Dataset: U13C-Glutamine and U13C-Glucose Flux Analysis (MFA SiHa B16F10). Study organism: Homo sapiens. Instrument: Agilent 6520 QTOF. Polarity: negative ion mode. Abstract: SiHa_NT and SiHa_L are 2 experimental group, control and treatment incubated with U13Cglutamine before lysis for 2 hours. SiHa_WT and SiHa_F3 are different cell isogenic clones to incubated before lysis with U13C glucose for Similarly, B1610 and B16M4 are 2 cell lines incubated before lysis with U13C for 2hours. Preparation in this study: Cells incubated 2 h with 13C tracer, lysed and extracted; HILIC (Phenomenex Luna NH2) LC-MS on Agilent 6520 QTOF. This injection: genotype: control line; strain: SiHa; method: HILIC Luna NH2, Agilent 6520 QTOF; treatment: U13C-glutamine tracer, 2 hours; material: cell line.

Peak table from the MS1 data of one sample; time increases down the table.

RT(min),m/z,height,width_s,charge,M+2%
26.17,581.817,1.2e3,6,-,-
26.17,254.959,1.2e3,11,-,-
26.17,308.078,9.5e2,11,-,-
26.18,330.900,1.3e3,41,-,-
26.18,449.289,9.9e2,41,-,-
26.20,400.862,1.6e3,234,-,-
26.20,691.973,9.6e2,13,-,-
26.22,168.963,1.4e3,94,-,-
26.22,196.993,9.6e2,23,-,-
26.23,276.928,1.1e3,11,-,-
26.25,581.813,1.4e3,26,-,-
26.27,212.911,1.2e3,5,-,-
26.27,176.978,1.1e3,21,-,-
26.30,330.897,1.2e3,27,-,-
26.30,718.760,1.0e3,54,-,-
26.30,804.764,9.6e2,64,-,-
26.30,150.939,9.4e2,8,-,-
26.32,168.965,1.3e3,67,-,-
26.33,254.906,2.4e3,156,-,-
26.33,195.905,1.6e3,8,-,-
26.33,254.952,1.3e3,8,-,-
26.35,314.882,1.9e3,25,-,-
26.35,330.848,1.3e3,61,-,-
26.35,273.884,1.1e3,31,-,-
26.37,308.074,1.2e3,14,-,-
26.37,193.054,1.2e3,21,-,-
26.38,612.786,3.1e3,210,-,-
26.38,208.070,1.4e3,15,-,-
26.38,699.792,1.2e3,19,-,-
26.38,598.819,1.1e3,44,-,-
26.38,736.762,1.1e3,8,-,-
26.38,308.077,1.0e3,7,-,-
26.42,275.105,1.4e3,6,-,-
26.43,174.057,1.7e3,8,-,-
26.43,735.769,1.4e3,123,-,-
26.43,273.880,9.8e2,9,-,-
26.45,253.019,2.0e3,20,-,-
26.45,736.771,1.1e3,49,-,-
26.47,438.885,1.0e3,26,-,-
26.48,551.813,1.7e3,23,-,-
26.48,276.926,1.6e3,33,-,-
26.48,332.884,1.5e3,25,-,-
26.50,317.891,1.6e3,34,-,-
26.50,597.817,1.4e3,86,-,-
26.50,614.783,1.3e3,44,-,-
26.50,198.956,1.2e3,22,-,-
26.53,176.928,2.0e3,23,-,-
26.53,684.784,1.1e3,12,-,-
26.53,839.744,1.0e3,227,-,-
26.55,550.768,1.9e3,75,-,-
26.55,613.785,1.6e3,152,-,-
26.55,598.828,1.2e3,15,-,-
26.55,320.889,1.1e3,14,-,-
26.55,733.773,1.0e3,10,-,-
26.55,654.757,9.8e2,29,-,-
26.57,374.859,1.5e3,16,-,-
26.57,134.973,1.0e3,23,-,-
26.57,254.958,9.8e2,6,-,-
26.58,358.879,1.7e3,128,-,-
26.58,538.805,1.3e3,32,-,-
26.58,726.786,1.1e3,22,-,-
26.58,698.755,1.1e3,72,-,-
26.62,516.810,1.7e3,6,-,-
26.62,168.963,1.1e3,13,-,-
26.63,596.814,3.0e3,219,-,-
26.63,554.817,2.3e3,258,-,-
26.63,319.888,1.7e3,46,-,-
26.63,254.956,1.3e3,6,-,-
26.63,674.789,1.2e3,50,-,-
26.63,514.949,1.1e3,25,-,-
26.63,593.783,1.1e3,24,-,-
26.65,630.793,1.6e3,143,-,-
26.68,374.856,1.9e3,12,-,-
26.68,459.830,1.4e3,114,-,-
26.68,708.774,1.3e3,159,-,-
26.70,734.769,2.3e3,235,-,-
26.70,285.097,1.8e3,45,-,-
26.70,581.815,1.3e3,22,-,-
26.70,313.900,9.9e2,32,-,-
26.72,193.054,1.0e3,21,-,-
26.72,422.863,9.4e2,18,-,-
26.73,596.805,2.6e3,19,-,-
26.73,561.815,1.2e3,5,-,-
26.73,690.761,9.8e2,29,-,-
26.73,408.832,9.4e2,8,-,-
26.75,216.916,9.7e2,35,-,-
26.77,432.833,2.1e3,172,-,-
26.77,176.897,1.9e3,32,-,-
26.77,177.036,1.2e3,9,-,-
26.77,621.824,1.2e3,43,-,-
26.78,210.919,2.9e3,12,-,-
26.78,537.807,2.0e3,59,-,-
26.78,434.971,1.4e3,107,-,-
26.78,334.146,9.8e2,23,-,-
26.80,516.806,1.6e3,11,-,-
26.80,317.894,1.4e3,16,-,-
26.82,340.895,1.6e3,90,-,-
26.82,314.886,1.4e3,11,-,-
26.82,264.009,1.3e3,40,-,-
26.83,275.881,2.2e3,176,-,-
26.83,195.907,1.9e3,5,-,-
26.83,235.923,9.8e2,50,-,-
26.83,674.777,9.5e2,7,-,-
26.85,138.936,2.8e3,353,-,-
26.85,491.802,1.7e3,72,-,-
26.87,551.815,1.7e3,17,-,-
26.87,285.093,1.3e3,9,-,-
26.87,447.276,1.3e3,14,-,-
26.88,332.884,1.4e3,16,-,-
26.88,374.853,1.2e3,8,-,-
26.90,492.801,1.9e3,23,-,-
26.90,436.967,1.8e3,10,-,-
26.90,595.780,1.6e3,7,-,-
26.90,195.033,1.4e3,12,-,-
26.90,628.745,9.7e2,42,-,-
26.90,502.303,9.3e2,19,-,-
26.92,176.895,1.6e3,9,-,-
26.92,146.029,1.2e3,28,-,-
26.93,314.880,1.4e3,15,-,-
26.95,345.013,1.4e3,27,-,-
26.95,463.267,1.1e3,15,-,-
26.97,295.893,1.4e3,11,-,-
26.97,651.353,1.1e3,6,-,-
26.97,581.350,9.6e2,7,-,-
26.98,418.245,9.3e2,8,-,-
27.00,390.964,1.3e3,61,-,-
27.00,374.859,1.0e3,20,-,-
27.02,432.266,2.1e3,20,-,-
27.02,423.275,1.1e3,21,-,-
27.02,460.284,1.0e3,14,-,-
27.03,137.936,3.0e3,328,-,-
27.05,474.285,1.1e3,22,-,-
27.05,418.252,1.1e3,11,-,-
27.05,633.365,1.0e3,15,-,-
27.08,685.366,1.0e3,25,-,-
27.08,682.365,9.9e2,17,-,-
27.08,671.360,9.7e2,27,-,-
27.10,268.156,1.7e3,23,-,-
27.10,617.349,1.6e3,22,-,-
27.10,701.380,1.5e3,22,-,-
27.10,659.360,1.3e3,18,-,-
27.10,715.377,1.3e3,13,1,-
27.10,637.357,1.2e3,27,-,-
27.10,406.249,1.2e3,8,-,-
27.10,651.360,1.0e3,8,-,-
27.10,729.386,1.0e3,10,-,-
27.12,312.987,3.2e3,52,1,-
27.12,449.289,3.2e3,63,-,-
27.12,609.349,1.5e3,27,-,-
27.12,450.285,1.3e3,15,-,-
27.12,700.378,1.1e3,16,-,-
27.12,277.124,1.0e3,46,-,-
27.12,713.379,9.8e2,14,1,-
27.12,695.360,9.4e2,15,-,-
27.12,667.370,9.3e2,18,-,-
27.13,880.022,2.4e3,4,-,-
27.13,806.988,2.3e3,5,-,-
27.13,120.037,1.5e3,17,-,-
27.13,673.371,1.3e3,43,-,-
27.13,462.276,1.2e3,19,-,-
27.13,460.297,1.1e3,5,-,-
27.13,393.154,1.1e3,51,-,-
27.13,509.301,9.5e2,28,-,-
27.15,253.022,2.8e3,68,-,-
27.15,293.175,2.6e3,22,-,-
27.15,272.185,1.1e3,8,-,-
27.15,476.293,1.1e3,18,-,-
27.15,661.367,9.8e2,12,-,-
27.15,493.307,9.6e2,7,-,-
27.17,699.387,2.0e3,37,-,-
27.17,435.278,1.4e3,74,-,-
27.17,581.360,1.3e3,28,-,-
27.17,783.429,1.3e3,30,-,-
27.17,635.360,1.2e3,22,-,-
27.17,495.294,1.2e3,27,-,-
27.17,669.368,1.0e3,40,-,-
27.17,656.353,1.0e3,40,-,-
27.17,633.347,9.4e2,9,-,-
27.18,475.302,2.6e3,41,-,-
27.18,285.048,2.3e3,132,-,-
27.18,432.264,2.2e3,67,-,-
27.18,473.289,1.9e3,75,1,-
27.18,448.268,1.6e3,41,-,-
27.18,313.239,1.3e3,18,-,-
27.18,417.268,1.2e3,13,-,-
27.18,717.386,1.1e3,44,-,-
27.18,574.314,1.0e3,30,-,-
27.20,477.290,1.3e3,55,-,-
27.20,445.282,1.2e3,11,-,-
27.20,551.332,1.1e3,6,-,-
27.20,657.354,1.1e3,23,-,-
27.20,608.355,1.1e3,6,-,-
27.20,295.892,1.0e3,10,-,-
27.22,150.936,1.4e3,132,-,-
27.22,623.360,1.2e3,31,-,-
27.22,418.250,1.2e3,25,-,-
27.22,715.377,1.2e3,5,-,-
27.22,423.272,1.2e3,22,-,-
27.22,171.139,1.1e3,27,-,-
27.22,597.356,1.0e3,10,-,-
